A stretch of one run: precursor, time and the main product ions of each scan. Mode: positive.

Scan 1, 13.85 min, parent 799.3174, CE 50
strong (>30%): 617.429

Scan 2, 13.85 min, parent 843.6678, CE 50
strong (>30%): 654.352

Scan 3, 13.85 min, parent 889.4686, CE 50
strong (>30%): 110.071 129.103 384.662 612.260
medium (5-30%): 134.043 171.034 436.156

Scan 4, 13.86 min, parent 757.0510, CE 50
strong (>30%): 622.580 682.785

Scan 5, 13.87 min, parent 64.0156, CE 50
strong (>30%): 40.692 41.722 52.826

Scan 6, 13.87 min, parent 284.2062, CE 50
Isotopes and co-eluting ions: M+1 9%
strong (>30%): 50.465 63.346 104.517 117.251

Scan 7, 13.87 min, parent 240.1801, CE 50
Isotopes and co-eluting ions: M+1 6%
strong (>30%): 71.034 80.586 116.317 211.973

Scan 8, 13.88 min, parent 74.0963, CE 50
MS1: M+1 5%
strong (>30%): 74.096
medium (5-30%): 46.065

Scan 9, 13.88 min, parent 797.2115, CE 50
strong (>30%): 467.186 654.359 795.440

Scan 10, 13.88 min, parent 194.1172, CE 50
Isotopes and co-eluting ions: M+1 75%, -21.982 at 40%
strong (>30%): 135.044 194.118
medium (5-30%): 57.994 58.065 107.049

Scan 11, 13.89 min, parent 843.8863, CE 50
strong (>30%): 548.420 729.410

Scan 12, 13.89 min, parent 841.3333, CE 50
strong (>30%): 538.228 553.309 577.339 593.336 654.361 749.446 767.447 768.446 772.423

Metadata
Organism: Homo sapiens (uninfected)
Instrument: Thermo Orbitrap Exploris 240
Treatment: vehicle (DMSO)
Time: 12 h
Material: red blood cells
Health: uninfected
This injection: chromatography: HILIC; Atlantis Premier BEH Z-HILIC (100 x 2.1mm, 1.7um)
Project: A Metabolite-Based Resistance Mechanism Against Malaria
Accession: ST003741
